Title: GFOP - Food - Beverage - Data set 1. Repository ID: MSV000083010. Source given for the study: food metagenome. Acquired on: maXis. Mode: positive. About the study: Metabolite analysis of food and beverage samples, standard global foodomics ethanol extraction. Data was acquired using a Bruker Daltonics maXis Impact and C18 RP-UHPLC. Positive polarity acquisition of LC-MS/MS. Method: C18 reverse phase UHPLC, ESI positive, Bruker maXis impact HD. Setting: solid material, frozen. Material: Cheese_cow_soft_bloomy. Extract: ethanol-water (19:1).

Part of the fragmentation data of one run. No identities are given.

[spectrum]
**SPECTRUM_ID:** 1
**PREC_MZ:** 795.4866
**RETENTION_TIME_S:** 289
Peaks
70.0670: 18
86.0980: 38
169.1369: 33
173.1317: 31
181.1004: 20
183.1534: 44
197.1322: 31
199.1110: 52
201.1270: 47
209.0958: 44
211.1489: 52
216.1404: 17
217.1351: 22
227.1068: 46
231.1735: 65
245.1324: 18
280.1699: 58
300.1944: 31
308.1682: 25
310.2148: 20
324.2325: 25
326.1765: 56
393.2545: 41
421.2515: 32
439.2629: 33
441.3157: 52
478.2754: 30
566.3297: 21
583.3324: 17
614.8572: 19
638.3641: 18
680.4028: 34
680.9048: 18
736.9393: 19
737.4501: 21
795.4852: 100

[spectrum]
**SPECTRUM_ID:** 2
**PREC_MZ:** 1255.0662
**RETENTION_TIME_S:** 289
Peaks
136.0780: 6
181.1009: 4
211.1476: 3
231.1739: 3
292.1346: 16
293.1374: 3
421.1796: 18
422.1823: 4
441.3152: 9
442.3176: 3
615.8823: 4
616.3831: 2
617.3039: 5
730.3893: 9
730.9647: 9
731.3928: 3
731.4659: 7
731.9677: 3
769.4232: 3
787.4116: 4
795.4868: 4
795.9884: 4
825.9674: 10
826.4683: 9
826.9703: 4
882.5111: 10
883.0120: 9
883.5121: 5
941.0505: 100
941.5519: 100
942.0535: 56
942.5551: 23
943.0555: 7
1094.6913: 3
1151.7136: 7
1152.7167: 4

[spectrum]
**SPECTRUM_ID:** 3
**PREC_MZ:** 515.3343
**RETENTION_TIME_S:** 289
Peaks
70.0672: 13
86.0980: 10
110.0731: 32
132.1040: 9
138.0681: 5
183.1524: 31
184.1542: 4
200.1426: 8
211.1471: 18
223.1592: 14
233.1430: 8
245.1889: 7
251.1548: 22
261.1384: 7
279.1503: 8
288.1724: 5
325.1935: 4
330.1596: 4
330.7191: 5
337.2033: 5
342.2438: 11
347.1880: 25
348.1842: 9
365.1991: 100
366.2019: 18
374.2271: 4
392.2357: 6
393.2424: 7
393.7441: 5
450.2903: 8
461.2917: 7
462.2559: 6
478.2841: 56
479.2881: 19
489.2911: 12
490.2940: 4

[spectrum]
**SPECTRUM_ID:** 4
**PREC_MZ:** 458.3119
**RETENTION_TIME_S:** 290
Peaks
70.0681: 9
86.0985: 13
110.0724: 15
132.1040: 9
138.0672: 3
166.0639: 17
167.0678: 3
178.1360: 4
183.1519: 26
211.1465: 16
212.1505: 4
217.1555: 4
223.1576: 15
224.1625: 3
233.1443: 5
234.1283: 24
235.1301: 3
245.1911: 3
251.1535: 100
252.1557: 12
261.1396: 11
262.1422: 4
273.6960: 3
279.1495: 8
296.2375: 3
308.2013: 3
319.2172: 3
324.2349: 3
342.2449: 3
346.2298: 4
364.2409: 65
365.2451: 13
376.2033: 39
377.2059: 8
392.2412: 3
433.2975: 3

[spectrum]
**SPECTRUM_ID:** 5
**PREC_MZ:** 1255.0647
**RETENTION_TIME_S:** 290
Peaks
136.0777: 7
181.1000: 4
211.1478: 3
231.1739: 4
275.1079: 3
292.1341: 20
293.1364: 3
421.1785: 21
422.1818: 5
441.3143: 11
442.3174: 3
615.8801: 3
616.3832: 2
617.3021: 5
730.3883: 9
730.9637: 10
731.3906: 4
731.4660: 8
731.9674: 3
787.4109: 4
795.4854: 5
795.9872: 3
825.9653: 10
826.4668: 9
826.9695: 4
882.5079: 8
883.0086: 9
883.5120: 5
941.0488: 100
941.5505: 97
942.0509: 55
942.5526: 23
943.0549: 8
1094.6896: 3
1151.7109: 7
1152.7153: 5

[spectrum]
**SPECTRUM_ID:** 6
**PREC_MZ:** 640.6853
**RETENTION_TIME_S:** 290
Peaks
70.0662: 3
86.0984: 4
119.0504: 5
120.0819: 3
136.0778: 100
137.0819: 8
147.0461: 6
169.1377: 9
181.1003: 34
183.1497: 3
197.1324: 6
202.0880: 5
230.1180: 4
258.1137: 6
264.1377: 4
275.1073: 8
292.1335: 25
293.1382: 4
421.1746: 5
595.3297: 3
620.8549: 3
640.6844: 3

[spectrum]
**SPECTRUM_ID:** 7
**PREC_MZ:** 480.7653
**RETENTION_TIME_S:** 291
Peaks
86.0976: 4
91.0551: 5
119.0509: 6
136.0779: 100
137.0808: 9
147.0453: 9
155.0850: 5
169.1354: 10
181.0636: 5
181.0996: 29
195.0778: 4
202.0885: 6
227.1076: 4
258.0834: 5
275.1044: 7
292.1332: 21
293.1365: 7
338.1389: 7
353.1692: 4
388.2077: 6
409.2129: 4
421.1821: 10
429.2311: 4
445.2433: 4
457.7378: 14
458.2403: 8
458.7402: 4
459.2404: 4
466.2491: 5
466.7493: 4

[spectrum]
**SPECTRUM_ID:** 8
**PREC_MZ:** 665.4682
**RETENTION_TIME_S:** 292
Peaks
70.0671: 5
86.0980: 4
126.0565: 2
136.0774: 3
183.1521: 58
184.1555: 7
211.1473: 88
212.1503: 11
229.1596: 2
231.1733: 1
235.1486: 2
245.1897: 13
246.1935: 3
258.1128: 1
296.2370: 1
306.2224: 7
307.2267: 2
308.2027: 3
324.2324: 16
325.2365: 3
342.2437: 100
343.2464: 19
344.2493: 3
393.2917: 3
421.2882: 12
422.2886: 3
455.3304: 9
456.3314: 3
506.3783: 5
507.3781: 1
534.3740: 7
535.3726: 2
552.3833: 8
553.3849: 3
622.0363: 2
665.4678: 56

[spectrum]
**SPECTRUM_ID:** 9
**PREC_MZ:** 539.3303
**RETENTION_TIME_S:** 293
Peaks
86.0980: 15
87.1014: 1
103.0568: 1
120.0826: 100
121.0857: 10
132.1042: 2
136.0776: 1
166.0883: 4
199.1845: 5
219.1537: 1
227.1784: 2
233.1680: 39
234.1713: 7
245.1894: 12
246.1924: 2
261.1637: 23
262.1658: 4
267.1533: 47
268.1561: 10
279.1749: 12
280.1767: 1
295.1478: 22
296.1511: 5
374.2494: 1
392.2597: 1
408.2326: 2

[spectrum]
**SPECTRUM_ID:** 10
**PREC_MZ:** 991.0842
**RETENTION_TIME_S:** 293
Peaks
101.0725: 13
136.0776: 18
169.1366: 10
183.1518: 8
197.1321: 12
211.1473: 13
230.1177: 11
231.1743: 13
235.1474: 25
258.1124: 39
263.1429: 24
292.1341: 18
324.2343: 9
391.2039: 65
392.2052: 12
421.1777: 21
441.3148: 30
442.3176: 8
492.2500: 10
520.2484: 61
521.2513: 17
615.8776: 9
716.3719: 12
730.9620: 21
731.4630: 16
731.9657: 8
829.4562: 19
830.4581: 8
875.5009: 17
876.0005: 17
876.5024: 8
886.4770: 9
932.0418: 13
932.5422: 12
933.0438: 7
991.0833: 100

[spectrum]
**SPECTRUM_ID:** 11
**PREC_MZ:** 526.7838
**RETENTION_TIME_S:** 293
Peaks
70.0669: 8
72.0818: 8
120.0824: 100
121.0854: 10
141.1041: 10
166.0887: 35
167.0917: 4
169.1000: 16
199.1106: 23
217.1373: 47
218.1396: 7
219.1527: 35
220.1553: 5
227.1061: 53
228.1087: 9
245.1320: 39
246.1351: 6
247.1478: 27
248.1506: 6
265.1584: 9
288.1758: 5
296.1643: 4
298.1803: 6
300.1750: 4
316.1691: 11
318.1856: 13
326.1762: 13
327.1768: 3
342.1845: 4
374.1768: 9
415.2392: 9
443.2348: 5
471.2306: 17
472.2352: 5
473.2440: 4
491.2585: 6

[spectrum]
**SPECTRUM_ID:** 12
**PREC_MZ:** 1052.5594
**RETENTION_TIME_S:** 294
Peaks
120.0822: 6
217.1368: 11
219.1529: 4
227.1061: 23
245.1314: 12
247.1477: 7
265.1592: 6
316.1700: 9
318.1860: 9
326.1756: 31
327.1789: 5
415.2394: 9
471.2305: 16
472.2346: 4
473.2459: 7
491.2573: 100
492.2605: 25
493.2634: 4
534.3147: 10
542.3008: 4
562.3104: 17
563.3129: 6
570.2999: 18
571.3031: 5
638.3278: 6
641.3387: 5
735.3814: 88
736.3844: 39
737.3858: 9
788.4090: 8
789.4106: 4
806.4195: 24
807.4215: 11
887.4781: 16
888.4813: 8
1052.5593: 68

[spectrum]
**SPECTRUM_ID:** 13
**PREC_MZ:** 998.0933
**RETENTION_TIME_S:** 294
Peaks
101.0730: 10
136.0777: 10
169.1364: 6
183.1524: 5
197.1315: 5
211.1476: 8
230.1172: 6
231.1740: 8
249.1640: 18
258.1124: 25
277.1591: 13
292.1342: 8
324.2337: 6
405.2198: 38
406.2220: 9
421.1787: 10
441.3141: 20
506.2686: 7
534.2637: 41
535.2667: 11
615.8804: 7
730.3876: 11
730.9631: 14
731.4641: 11
731.9665: 6
843.4728: 14
844.4764: 7
859.5146: 6
882.5075: 15
883.0091: 14
883.5105: 8
900.4957: 6
939.0505: 12
939.5523: 11
940.0530: 7
998.0929: 100

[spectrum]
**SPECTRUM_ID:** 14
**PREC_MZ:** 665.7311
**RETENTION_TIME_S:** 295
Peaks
70.0671: 19
86.0983: 65
101.0729: 33
118.0875: 15
136.0778: 100
169.1362: 39
181.0993: 13
183.1519: 55
197.1316: 25
211.1478: 61
230.1167: 29
231.1738: 83
232.1763: 11
240.1019: 13
241.0856: 13
249.1632: 95
250.1668: 16
258.1123: 63
277.1588: 46
292.1339: 38
310.2161: 13
324.2333: 15
342.2442: 48
343.2473: 12
355.1642: 11
405.2201: 67
406.2234: 15
421.1795: 26
506.2702: 10
510.8109: 17
511.3118: 10
534.2645: 51
535.2683: 17
615.8795: 10
654.3823: 10
655.3759: 10

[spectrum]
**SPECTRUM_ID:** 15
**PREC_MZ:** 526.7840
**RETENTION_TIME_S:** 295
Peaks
70.0658: 6
72.0814: 5
120.0828: 100
121.0868: 13
131.0514: 4
141.1064: 6
166.0901: 35
167.0924: 4
169.1001: 20
199.1117: 18
201.1251: 4
217.1372: 40
218.1403: 9
219.1520: 41
220.1572: 5
227.1052: 53
228.1106: 6
245.1327: 31
246.1368: 5
247.1481: 30
248.1545: 4
265.1615: 10
296.1659: 7
298.1533: 5
298.1831: 5
316.1716: 11
318.1835: 10
326.1759: 10
374.1758: 8
392.2014: 4
415.2445: 9
445.2523: 3
471.2273: 8
472.2339: 5
491.2607: 6
514.2734: 3

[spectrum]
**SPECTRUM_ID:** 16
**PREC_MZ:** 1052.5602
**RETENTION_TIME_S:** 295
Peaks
120.0825: 8
199.1103: 5
217.1367: 13
227.1061: 32
245.1260: 18
247.1470: 10
265.1586: 7
288.1744: 5
316.1704: 11
318.1873: 12
326.1758: 35
327.1801: 6
415.2386: 9
471.2317: 17
473.2463: 9
491.2575: 100
492.2606: 28
534.3154: 8
562.3107: 17
563.3147: 6
570.3008: 19
571.3013: 5
583.3321: 7
638.3334: 8
641.3386: 5
735.3813: 90
736.3839: 34
737.3877: 8
788.4059: 9
789.4141: 5
806.4201: 25
807.4260: 11
827.4392: 7
887.4761: 16
888.4830: 9
1052.5629: 60

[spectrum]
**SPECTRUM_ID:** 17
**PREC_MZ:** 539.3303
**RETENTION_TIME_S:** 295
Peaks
86.0979: 45
120.0828: 100
121.0851: 8
136.0776: 15
166.0862: 12
199.1844: 11
200.1871: 5
217.1355: 7
233.1684: 86
234.1711: 17
261.1638: 37
262.1617: 11
267.1534: 7
279.1712: 22
401.2977: 6
515.3764: 5

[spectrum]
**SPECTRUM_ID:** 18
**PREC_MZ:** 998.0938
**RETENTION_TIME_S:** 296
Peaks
101.0727: 12
136.0776: 12
169.1363: 7
197.1316: 7
211.1475: 10
230.1171: 8
231.1741: 10
249.1640: 21
258.1125: 31
277.1594: 16
292.1343: 11
310.2180: 6
324.2327: 6
405.2198: 46
406.2226: 10
421.1783: 11
441.3144: 24
449.1735: 6
506.2691: 8
534.2641: 47
535.2666: 13
615.8812: 7
730.3884: 13
730.9636: 16
731.4653: 12
731.9661: 6
843.4745: 15
844.4769: 7
882.5088: 15
883.0095: 16
883.5114: 8
900.4956: 7
939.0508: 12
939.5529: 12
940.0543: 8
998.0930: 100

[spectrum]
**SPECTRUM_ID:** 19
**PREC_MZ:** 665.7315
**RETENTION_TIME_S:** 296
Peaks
70.0668: 19
86.0981: 64
101.0728: 27
118.0876: 14
136.0778: 100
169.1364: 35
181.0986: 16
183.1521: 37
197.1319: 33
211.1478: 31
230.1171: 29
231.1740: 66
232.1770: 10
240.1017: 11
241.0867: 12
245.1202: 9
249.1641: 85
250.1654: 16
258.1123: 58
277.1594: 42
292.1336: 32
310.2179: 11
338.1382: 10
342.2439: 17
355.1699: 12
405.2200: 61
406.2219: 17
421.1788: 25
510.8127: 13
511.3119: 10
534.2635: 49
535.2686: 12
559.3391: 13
622.0384: 12
654.3781: 13
655.3772: 11

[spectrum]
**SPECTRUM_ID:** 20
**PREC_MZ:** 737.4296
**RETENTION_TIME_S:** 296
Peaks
70.0675: 13
86.0980: 9
110.0732: 11
169.1362: 11
183.1522: 65
184.1541: 7
189.0907: 14
197.1312: 19
199.1117: 8
211.1477: 53
212.1509: 10
217.0854: 42
227.1055: 27
245.1891: 16
251.1545: 11
296.2017: 23
316.1543: 12
326.1752: 14
342.1870: 8
342.2433: 100
343.2469: 25
395.2725: 15
455.2716: 11
461.2928: 8
461.7425: 11
475.2296: 18
494.2454: 7
510.2681: 9
559.2424: 9
566.8130: 9
567.3144: 8
583.3323: 19
584.3378: 9
615.3392: 20
615.8406: 12
672.3314: 11

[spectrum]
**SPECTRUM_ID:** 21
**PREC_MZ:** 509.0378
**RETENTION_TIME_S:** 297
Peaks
70.0681: 9
72.0841: 6
84.0461: 5
86.0976: 25
101.0730: 7
110.0720: 19
120.0829: 20
127.0874: 5
132.1067: 8
136.0780: 100
137.0821: 14
169.1365: 16
181.0976: 7
183.1531: 19
195.0775: 7
197.1353: 9
211.1486: 6
212.1051: 5
227.1089: 7
230.1160: 5
241.0870: 5
249.1651: 28
251.1501: 6
258.1143: 6
277.1606: 10
279.1483: 6
326.1785: 8
350.2261: 34
351.2214: 11
405.2161: 7
429.2340: 6
458.2376: 6
458.7481: 6
463.3060: 14
471.7403: 5
488.2675: 5

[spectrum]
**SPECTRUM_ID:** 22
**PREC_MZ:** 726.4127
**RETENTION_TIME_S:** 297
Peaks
70.0670: 9
86.0983: 11
120.0811: 11
129.1042: 11
150.0602: 14
169.1371: 26
197.1313: 54
198.1372: 8
199.1109: 38
217.1376: 11
227.1058: 100
228.1093: 14
245.1315: 13
249.1302: 25
295.1923: 17
296.2011: 67
297.2047: 16
326.1768: 43
327.1775: 9
342.1874: 28
355.1662: 9
367.2773: 13
395.2705: 30
396.2713: 10
425.2723: 11
427.2752: 8
455.2709: 34
456.2747: 9
472.3007: 14
475.2310: 50
476.2308: 16
486.2762: 8
492.3263: 18
555.3337: 9
583.3338: 57
584.3353: 21

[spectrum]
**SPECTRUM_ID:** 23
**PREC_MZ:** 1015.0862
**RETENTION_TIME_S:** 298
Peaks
101.0730: 20
120.0824: 14
136.0782: 18
169.1360: 11
183.1523: 8
197.1315: 14
211.1474: 17
230.1172: 9
231.1737: 13
258.1128: 40
283.1487: 44
292.1330: 13
311.1436: 26
324.2339: 9
341.1899: 8
421.1810: 14
439.2052: 62
440.2068: 17
441.3148: 32
442.3162: 8
540.2522: 11
568.2498: 60
569.2513: 19
730.9643: 16
731.4656: 15
764.3718: 12
877.4586: 19
878.4567: 9
899.5045: 17
900.0030: 18
900.5030: 9
934.4844: 9
956.0452: 11
956.5485: 13
957.0469: 9
1015.0853: 100

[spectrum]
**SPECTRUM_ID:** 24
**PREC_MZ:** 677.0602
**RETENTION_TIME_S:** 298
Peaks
70.0668: 27
86.0983: 49
101.0728: 32
118.0870: 12
120.0832: 55
129.1018: 13
136.0780: 100
137.0804: 13
169.1372: 40
181.1008: 15
183.1524: 30
185.1661: 11
197.1315: 32
211.1479: 17
217.1369: 10
227.1049: 13
227.1784: 12
230.1185: 21
231.1729: 59
240.1030: 14
241.0890: 11
258.1097: 46
283.1497: 78
284.1495: 22
292.1334: 29
311.1438: 29
328.1720: 10
355.1666: 9
410.2510: 9
421.1803: 24
439.2050: 54
440.2035: 13
540.2577: 11
568.2500: 35
654.3842: 15
665.3064: 10

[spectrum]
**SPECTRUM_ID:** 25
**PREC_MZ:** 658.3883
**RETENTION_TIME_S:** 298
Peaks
70.0666: 16
86.0986: 8
101.0739: 6
120.0836: 25
126.0552: 9
169.1362: 12
183.1518: 10
195.1174: 10
197.1335: 7
199.1100: 6
211.1504: 15
217.1384: 27
227.1092: 7
245.1175: 100
246.1231: 13
296.2010: 7
308.1970: 7
342.1861: 27
343.1920: 6
358.2159: 9
409.2480: 7
415.7506: 6
421.2858: 6
424.7575: 9
427.2762: 11
455.2723: 21
456.2733: 10
472.2996: 11
486.2769: 9
555.3438: 6
576.3303: 6
583.3307: 31
584.3359: 14
620.3561: 9
638.3547: 9
650.3983: 6

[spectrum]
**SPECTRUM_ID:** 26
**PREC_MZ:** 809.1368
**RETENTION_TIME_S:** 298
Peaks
70.0684: 7
101.0723: 11
120.0836: 22
136.0762: 7
169.1368: 10
183.1526: 10
187.1487: 6
195.1184: 9
197.1319: 16
211.1433: 6
217.1388: 8
226.1233: 9
230.1178: 6
245.1177: 100
246.1206: 11
296.2021: 18
340.1689: 6
342.1877: 19
355.1675: 6
391.2420: 6
395.2337: 7
409.2498: 6
425.2587: 8
427.2808: 7
453.2553: 17
455.2717: 19
472.3005: 6
527.2841: 7
538.3441: 7
555.3404: 9
566.3376: 31
567.3414: 7
583.3354: 46
584.3334: 13
602.3465: 6
638.3625: 13

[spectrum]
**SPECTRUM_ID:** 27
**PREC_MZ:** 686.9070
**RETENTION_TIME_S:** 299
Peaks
70.0669: 15
86.0992: 7
110.0735: 21
132.1033: 9
183.1527: 83
184.1562: 13
187.1112: 66
188.1139: 8
211.1476: 62
212.1511: 11
215.1063: 27
223.1594: 7
244.0979: 8
245.1907: 24
251.1550: 13
342.2452: 100
343.2484: 23
344.1533: 13
365.2004: 9
458.1966: 21
459.7446: 12
461.2946: 10
494.2444: 9
502.2907: 8
516.2866: 8
516.7877: 7
543.2877: 6
564.8153: 30
565.3156: 23
565.8192: 7
571.2808: 20
572.2838: 7
607.3312: 13
608.3364: 6
680.3472: 14
681.3538: 6

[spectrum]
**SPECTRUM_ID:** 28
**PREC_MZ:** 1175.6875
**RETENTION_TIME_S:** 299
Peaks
120.0829: 30
136.0785: 39
169.1363: 35
197.1325: 34
216.1387: 30
231.1744: 55
258.1128: 31
292.1349: 30
421.1778: 34
428.2953: 63
441.3155: 74
615.8813: 36
624.4202: 38
730.9636: 100
731.4664: 78
731.9667: 40
815.4673: 43
815.8035: 50
816.1371: 36
864.4932: 36
864.8264: 53
865.1611: 42
902.1873: 45
902.5233: 58
902.8559: 51
939.8785: 30
940.2167: 36
940.5493: 34
1079.9370: 61
1080.2733: 85
1080.6080: 77
1080.9408: 59
1081.2717: 33
1094.6910: 40
1151.7119: 90
1152.7162: 56

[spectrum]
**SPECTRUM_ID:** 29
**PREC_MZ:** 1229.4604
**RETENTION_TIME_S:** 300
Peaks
136.0783: 38
169.1369: 31
197.1320: 32
231.1748: 55
292.1342: 30
421.1790: 28
441.3154: 86
530.3030: 44
615.8829: 36
632.3849: 30
643.3868: 60
681.9201: 55
682.4196: 39
730.9655: 100
731.4665: 86
731.9660: 39
839.5107: 29
936.5236: 33
936.8561: 26
973.8839: 35
974.2220: 47
974.5555: 41
974.8865: 27
1011.5814: 29
1011.9141: 42
1012.2483: 30
1094.6915: 37
1108.9530: 30
1151.6461: 61
1151.7106: 83
1151.9723: 66
1152.3068: 62
1152.6472: 51
1152.7162: 56
1153.7208: 25
1229.4573: 44

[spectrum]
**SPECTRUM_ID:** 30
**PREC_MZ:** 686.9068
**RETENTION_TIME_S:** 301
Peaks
70.0676: 18
86.0978: 11
110.0746: 18
132.1043: 13
183.1528: 98
184.1556: 11
187.1109: 86
188.1149: 11
211.1487: 72
212.1504: 9
215.1076: 37
223.1590: 11
244.0970: 15
245.1909: 20
251.1530: 16
342.2445: 100
343.2491: 21
344.1518: 13
364.2401: 7
365.2019: 9
411.2217: 7
458.1956: 29
459.7480: 8
460.2479: 8
461.2927: 11
478.2835: 6
494.2445: 15
516.2838: 8
543.2906: 7
564.8168: 32
565.3155: 20
571.2817: 21
572.2911: 8
607.3300: 13
680.3440: 16
681.3496: 7

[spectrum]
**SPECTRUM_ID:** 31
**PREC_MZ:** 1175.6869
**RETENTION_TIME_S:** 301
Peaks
120.0827: 36
136.0784: 74
169.1379: 58
197.1321: 61
211.1484: 33
216.1389: 48
231.1758: 86
258.1136: 47
310.2196: 35
315.2096: 43
324.2318: 33
421.1787: 51
428.2947: 58
441.3144: 93
574.3717: 35
615.8860: 44
624.4223: 42
730.9623: 100
731.4673: 96
731.9681: 41
815.8052: 52
864.4938: 43
864.8254: 51
902.1868: 39
902.5201: 63
902.8538: 62
940.2155: 44
940.5488: 37
1079.9349: 53
1080.2775: 51
1080.6060: 87
1080.9409: 43
1094.6901: 63
1095.6909: 34
1151.7174: 94
1152.7152: 71

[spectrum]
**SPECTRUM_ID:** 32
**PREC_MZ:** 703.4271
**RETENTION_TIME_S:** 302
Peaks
70.0670: 15
86.0983: 62
118.0884: 13
136.0781: 100
169.1369: 23
181.1013: 34
183.1527: 27
197.1327: 21
199.1847: 85
200.1875: 15
211.1485: 20
227.1793: 84
228.1840: 13
230.1179: 12
231.1745: 88
232.1772: 13
258.1129: 33
275.1089: 10
292.1351: 85
293.1371: 12
310.2187: 12
324.2357: 9
390.2460: 27
405.2205: 18
407.2754: 14
421.1787: 55
422.1837: 13
518.3078: 32
534.2666: 22
619.3578: 9
647.3521: 51
648.3549: 22
654.3817: 11
683.4126: 13

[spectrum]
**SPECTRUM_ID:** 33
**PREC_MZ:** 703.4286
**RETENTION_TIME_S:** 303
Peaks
70.0669: 20
86.0984: 75
118.0883: 14
136.0780: 100
137.0820: 11
169.1366: 26
181.0998: 31
183.1531: 28
197.1321: 15
199.1848: 70
211.1486: 22
227.1788: 84
228.1826: 14
230.1183: 11
231.1743: 75
232.1770: 12
249.1642: 11
258.1135: 29
275.1067: 12
292.1351: 83
293.1363: 15
310.2155: 10
390.2466: 22
405.2207: 19
407.2725: 11
421.1792: 51
422.1840: 13
441.3144: 11
461.2788: 11
510.8127: 11
518.3090: 23
534.2659: 20
619.3546: 10
647.3521: 52
648.3551: 19
683.4099: 16

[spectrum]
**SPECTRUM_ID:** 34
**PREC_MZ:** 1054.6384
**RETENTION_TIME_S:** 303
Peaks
136.0778: 20
181.1007: 8
199.1838: 16
211.1484: 9
227.1795: 28
231.1746: 9
258.1131: 12
292.1341: 30
324.2343: 8
390.2466: 16
405.2213: 8
407.2731: 10
421.1799: 29
422.1824: 6
441.3152: 27
442.3181: 8
518.3066: 22
519.3060: 7
534.2643: 17
619.3557: 12
647.3511: 57
648.3538: 20
730.9639: 8
731.4666: 7
843.4774: 10
939.0541: 13
939.5551: 14
940.0574: 7
941.0497: 7
941.5494: 6
956.5604: 14
957.5638: 7
995.5962: 8
996.0988: 10
996.6008: 7
1054.6390: 100

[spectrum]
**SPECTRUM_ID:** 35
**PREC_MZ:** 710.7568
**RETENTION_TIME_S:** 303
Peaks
70.0668: 15
86.0988: 66
101.0723: 10
136.0784: 100
137.0819: 12
169.1361: 16
181.1004: 32
183.1505: 24
188.0730: 11
197.1315: 14
199.1826: 86
200.1891: 13
211.1471: 22
227.1782: 38
228.1847: 16
231.1739: 75
232.1777: 12
258.1129: 22
275.1081: 13
292.1358: 65
293.1365: 14
310.2172: 12
365.1985: 11
371.1973: 11
390.2439: 19
393.2483: 11
405.2213: 15
421.1746: 37
422.1831: 14
478.2846: 15
518.3079: 21
519.3116: 11
534.2636: 12
647.3557: 31

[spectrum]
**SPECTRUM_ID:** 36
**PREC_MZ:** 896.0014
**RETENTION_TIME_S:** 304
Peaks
110.0728: 9
120.0830: 29
136.0779: 9
159.1142: 14
166.0631: 12
183.1530: 10
195.1165: 13
211.1475: 11
212.1393: 12
217.1368: 10
223.1593: 14
226.1221: 15
231.1741: 11
234.1272: 14
251.1552: 100
252.1565: 17
278.1546: 12
295.1465: 21
295.1809: 10
296.1675: 11
313.1576: 11
323.1746: 24
364.2412: 74
365.2421: 18
382.2109: 9
392.2001: 60
393.2030: 10
395.2314: 21
410.2115: 34
411.2148: 10
491.2708: 21
526.2784: 16
640.3772: 61
641.3812: 21
673.3460: 9
888.5031: 10

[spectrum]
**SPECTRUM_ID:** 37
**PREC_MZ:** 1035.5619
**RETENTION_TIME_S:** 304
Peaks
120.0827: 19
159.1159: 9
187.1116: 10
212.1440: 10
226.1227: 8
231.1749: 8
278.1558: 8
295.1461: 11
295.1823: 8
296.1644: 10
313.1573: 7
323.1778: 35
324.1803: 7
344.1884: 13
367.2400: 8
382.2154: 9
392.2000: 53
393.2034: 11
394.2138: 8
395.2360: 16
410.2109: 32
411.2155: 9
491.2703: 30
492.2719: 8
509.2825: 11
526.2798: 16
543.3229: 14
640.3783: 100
641.3814: 32
673.3489: 15
787.4473: 8
809.3949: 11
922.4803: 13
942.5043: 8
942.8409: 12
943.1756: 11

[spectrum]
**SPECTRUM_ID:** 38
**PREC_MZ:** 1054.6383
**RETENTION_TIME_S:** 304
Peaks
86.0984: 20
120.0839: 33
136.0783: 48
169.1374: 18
183.1535: 18
197.1327: 22
199.1844: 30
211.1493: 23
226.1228: 16
227.1781: 50
231.1745: 18
245.1284: 16
258.1144: 22
292.1337: 47
323.1749: 19
326.1773: 18
390.2492: 20
392.2008: 33
395.2363: 19
410.2126: 17
421.1809: 43
441.3157: 38
518.3077: 29
526.2764: 19
527.2904: 38
534.2645: 24
640.3767: 21
647.3510: 69
648.3521: 26
673.3538: 17
730.9631: 19
843.4793: 21
939.0523: 18
939.5532: 20
956.5671: 20
1054.6393: 100

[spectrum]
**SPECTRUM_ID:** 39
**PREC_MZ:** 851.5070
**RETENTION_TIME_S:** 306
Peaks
86.0983: 15
169.1368: 59
183.1524: 26
197.1322: 14
211.1480: 31
231.1747: 54
232.1788: 9
310.2188: 8
324.2348: 17
338.1415: 61
339.1447: 9
409.2161: 58
410.2190: 14
437.2115: 100
438.2137: 24
441.3156: 40
442.3189: 11
461.2782: 9
510.8115: 7
522.3021: 7
550.2970: 38
551.2998: 12
607.3187: 19
615.8844: 10
616.8557: 8
630.8524: 14
631.3521: 10
679.3804: 12
679.8814: 9
683.4114: 8
711.4064: 14
730.9658: 9
731.4664: 8
735.9226: 13
736.4219: 11
792.9674: 7

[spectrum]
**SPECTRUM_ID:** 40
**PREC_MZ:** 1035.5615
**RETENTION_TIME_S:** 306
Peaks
120.0831: 19
159.1156: 9
187.1112: 7
212.1436: 10
226.1221: 8
231.1743: 9
295.1457: 12
295.1821: 7
296.1646: 9
313.1561: 7
323.1773: 34
344.1889: 11
367.2412: 7
382.2164: 7
392.2005: 56
393.2034: 12
395.2363: 18
410.2110: 32
411.2129: 7
463.2751: 7
481.2872: 8
491.2701: 30
492.2726: 9
509.2820: 10
526.2819: 15
543.3217: 13
640.3785: 100
641.3804: 30
642.3837: 8
673.3485: 15
787.4507: 7
809.3928: 10
922.4821: 13
942.8418: 12
943.1779: 9
943.5117: 7
